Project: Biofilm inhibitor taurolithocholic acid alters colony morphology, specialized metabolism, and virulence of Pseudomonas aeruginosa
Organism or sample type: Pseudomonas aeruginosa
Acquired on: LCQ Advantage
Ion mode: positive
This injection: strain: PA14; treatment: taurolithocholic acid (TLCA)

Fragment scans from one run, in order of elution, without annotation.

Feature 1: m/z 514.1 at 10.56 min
186.7 <65> | 196.7 <44> | 229.2 <13> | 283.8 <72> | 284.6 <11> | 300.0 <20> | 318.0 <29> | 337.1 <15> |
342.2 <12> | 354.9 <71> | 369.0 <16> | 382.9 <999> | 383.9 <17> | 396.8 <36> | 400.9 <101> | 415.0 <438> |
429.2 <10> | 468.2 <28> | 477.9 <14> | 481.6 <28> | 496.0 <164> | 514.0 <870>

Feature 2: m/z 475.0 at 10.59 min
135.4 <70> | 168.4 <21> | 196.8 <112> | 260.6 <126> | 261.7 <64> | 278.8 <545> | 284.8 <21> | 326.1 <20> |
331.0 <10> | 337.1 <24> | 352.4 <44> | 359.1 <13> | 359.9 <999> | 360.5 <14> | 375.9 <320> | 377.9 <29> |
448.0 <16> | 456.8 <32> | 475.0 <377>

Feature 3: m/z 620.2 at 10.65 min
244.0 <34> | 376.1 <61> | 377.1 <83> | 391.1 <269> | 392.1 <169> | 491.1 <42> | 601.3 <853> | 602.2 <613> |
620.1 <999>

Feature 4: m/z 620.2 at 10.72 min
243.9 <35> | 376.2 <38> | 391.2 <142> | 392.1 <63> | 491.3 <23> | 601.4 <598> | 602.5 <310> | 618.4 <28> |
620.1 <999>

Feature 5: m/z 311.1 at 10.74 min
102.9 <97> | 103.7 <999> | 105.7 <124> | 228.8 <557> | 229.8 <58> | 244.1 <52> | 244.8 <94> | 285.9 <490> |
286.6 <281> | 301.4 <986> | 302.1 <549> | 311.0 <142>

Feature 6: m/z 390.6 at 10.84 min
112.0 <32> | 112.6 <59> | 146.8 <27> | 148.9 <999> | 166.6 <500> | 216.9 <13> | 230.0 <19> | 244.8 <20> |
258.3 <15> | 260.1 <113> | 260.7 <22> | 277.1 <32> | 277.8 <17> | 278.7 <605> | 331.8 <64> | 372.4 <22> |
373.0 <75> | 380.3 <23> | 381.9 <27>

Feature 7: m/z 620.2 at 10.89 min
243.8 <38> | 376.1 <47> | 377.1 <59> | 391.1 <247> | 392.1 <126> | 491.0 <57> | 492.1 <31> | 600.7 <40> |
601.3 <691> | 602.2 <550> | 620.1 <999>

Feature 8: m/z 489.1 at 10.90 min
217.0 <29> | 226.9 <78> | 243.8 <557> | 245.0 <149> | 323.9 <35> | 341.1 <117> | 342.1 <299> | 374.9 <30> |
378.0 <32> | 459.2 <61> | 470.0 <28> | 470.8 <43> | 487.3 <453> | 489.0 <999>

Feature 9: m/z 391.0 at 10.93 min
112.6 <37> | 146.8 <30> | 148.8 <999> | 149.5 <17> | 166.0 <15> | 166.7 <483> | 193.8 <14> | 244.8 <16> |
251.1 <15> | 259.3 <18> | 260.3 <156> | 277.4 <33> | 278.6 <680> | 310.0 <18> | 324.0 <17> | 335.0 <14> |
341.1 <14> | 373.0 <55> | 376.7 <22> | 382.0 <15> | 391.1 <24>

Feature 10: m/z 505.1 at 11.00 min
148.9 <105> | 309.9 <999> | 310.8 <30> | 313.0 <34> | 372.9 <106> | 388.3 <93> | 390.1 <66> | 390.8 <992> |
403.4 <113> | 422.6 <129> | 479.8 <54> | 484.6 <32> | 486.0 <30> | 487.4 <181> | 488.3 <407> | 489.1 <119> |
491.0 <33> | 497.5 <117> | 505.1 <104>

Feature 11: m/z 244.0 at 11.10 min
83.8 <86> | 100.3 <16> | 115.6 <15> | 128.8 <350> | 129.8 <15> | 146.7 <179> | 180.7 <29> | 198.7 <16> |
208.9 <33> | 214.7 <11> | 225.2 <62> | 225.9 <999> | 226.9 <103> | 229.6 <11> | 243.9 <317>

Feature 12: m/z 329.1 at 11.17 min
262.6 <14> | 300.8 <15> | 320.5 <999> | 321.2 <181> | 322.7 <14> | 327.4 <17> | 328.9 <136>
